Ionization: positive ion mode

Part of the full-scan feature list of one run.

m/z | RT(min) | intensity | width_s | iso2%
439.387 | 14.84 | 3.8e1 | 7 | -
452.400 | 14.85 | 1.0e2 | 21 | -
438.378 | 14.85 | 8.1e1 | 6 | -
512.409 | 14.85 | 6.2e1 | 4 | -
542.420 | 14.85 | 5.9e1 | 4 | -
564.524 | 14.85 | 5.5e1 | 5 | -
500.406 | 14.85 | 3.4e1 | 8 | -
702.523 | 14.86 | 6.8e1 | 7 | -
540.438 | 14.86 | 5.7e1 | 12 | -
574.515 | 14.86 | 5.1e1 | 10 | -
588.525 | 14.86 | 4.7e1 | 3 | -
487.359 | 14.86 | 4.2e1 | 6 | -
519.458 | 14.86 | 3.7e1 | 6 | -
158.964 | 14.86 | 3.1e1 | 13 | -
528.412 | 14.87 | 1.1e2 | 11 | -
454.361 | 14.87 | 6.4e1 | 8 | -
479.426 | 14.87 | 5.2e1 | 13 | -
396.324 | 14.87 | 4.6e1 | 3 | -
423.327 | 14.87 | 4.5e1 | 3 | -
554.435 | 14.87 | 3.6e1 | 11 | -
484.480 | 14.87 | 3.5e1 | 4 | -
503.417 | 14.87 | 3.3e1 | 6 | -
562.517 | 14.87 | 5.6e1 | 8 | -
550.519 | 14.87 | 5.2e1 | 3 | -
483.456 | 14.87 | 5.0e1 | 8 | -
716.530 | 14.87 | 3.4e1 | 7 | -
630.571 | 14.87 | 3.2e1 | 6 | -
526.424 | 14.88 | 1.0e2 | 15 | -
468.440 | 14.88 | 9.2e1 | 4 | -
488.403 | 14.88 | 5.3e1 | 5 | -
491.427 | 14.88 | 3.9e1 | 5 | -
436.377 | 14.88 | 3.6e1 | 7 | -
544.466 | 14.89 | 4.6e1 | 5 | -
443.326 | 14.89 | 4.2e1 | 4 | -
579.546 | 14.89 | 3.9e1 | 8 | -
616.443 | 14.89 | 3.9e1 | 7 | -
513.401 | 14.89 | 3.7e1 | 11 | -
636.621 | 14.89 | 3.6e1 | 11 | -
449.374 | 14.89 | 3.3e1 | 8 | -
464.414 | 14.90 | 7.2e1 | 15 | -
401.275 | 14.90 | 4.3e1 | 7 | -
421.347 | 14.90 | 4.1e1 | 4 | -
596.602 | 14.90 | 3.5e1 | 5 | -
639.261 | 14.90 | 3.3e1 | 3 | -
532.464 | 14.91 | 7.5e1 | 3 | -
536.503 | 14.91 | 7.0e1 | 14 | -
516.439 | 14.91 | 5.1e1 | 16 | -
591.545 | 14.91 | 4.2e1 | 8 | -
567.538 | 14.91 | 3.5e1 | 9 | -
658.492 | 14.92 | 8.9e1 | 29 | -
520.478 | 14.92 | 8.5e1 | 2 | -
517.442 | 14.92 | 3.9e1 | 9 | -
567.550 | 14.92 | 3.5e1 | 4 | -
543.446 | 14.92 | 3.4e1 | 7 | -
454.427 | 14.93 | 9.8e1 | 6 | -
552.528 | 14.93 | 6.1e1 | 12 | -
499.393 | 14.93 | 4.3e1 | 3 | -
149.023 | 14.93 | 3.6e1 | 7 | -
616.456 | 14.93 | 3.6e1 | 4 | -
607.582 | 14.93 | 3.2e1 | 9 | -
494.462 | 14.93 | 1.1e2 | 17 | -
506.461 | 14.93 | 1.1e2 | 14 | -
508.478 | 14.93 | 8.9e1 | 4 | -
493.443 | 14.93 | 6.0e1 | 11 | -
592.568 | 14.93 | 5.7e1 | 5 | -
423.334 | 14.93 | 5.2e1 | 5 | -
519.450 | 14.93 | 4.6e1 | 3 | -
174.962 | 14.93 | 3.9e1 | 13 | -
622.590 | 14.93 | 3.8e1 | 10 | -
553.524 | 14.93 | 3.5e1 | 7 | -
428.404 | 14.93 | 3.4e1 | 5 | -
241.881 | 14.93 | 3.3e1 | 6 | -
552.540 | 14.94 | 5.6e1 | 6 | -
445.315 | 14.94 | 4.4e1 | 9 | -
357.253 | 14.94 | 3.2e1 | 4 | -
564.533 | 14.95 | 6.9e1 | 15 | -
366.315 | 14.95 | 6.3e1 | 21 | -
590.543 | 14.95 | 5.1e1 | 15 | -
477.410 | 14.95 | 4.3e1 | 14 | -
483.464 | 14.95 | 3.9e1 | 4 | -
581.555 | 14.95 | 3.3e1 | 6 | -
453.781 | 14.95 | 3.2e1 | 10 | -
424.362 | 14.96 | 7.2e1 | 8 | -
620.586 | 14.96 | 5.2e1 | 5 | -
602.541 | 14.96 | 5.2e1 | 4 | -
659.502 | 14.96 | 4.1e1 | 9 | -
422.368 | 14.96 | 4.1e1 | 6 | -
646.603 | 14.96 | 3.8e1 | 12 | -
535.487 | 14.96 | 3.4e1 | 4 | -
545.460 | 14.96 | 3.3e1 | 6 | -
512.405 | 14.97 | 6.6e1 | 7 | -
442.430 | 14.97 | 5.0e1 | 16 | -
531.456 | 14.97 | 4.1e1 | 6 | -
630.581 | 14.97 | 3.7e1 | 5 | -
582.584 | 14.97 | 3.6e1 | 3 | -
577.527 | 14.97 | 3.6e1 | 7 | -
650.621 | 14.97 | 3.3e1 | 5 | -
490.428 | 14.98 | 7.6e1 | 20 | -
507.463 | 14.98 | 6.4e1 | 5 | -
479.432 | 14.98 | 4.9e1 | 4 | -
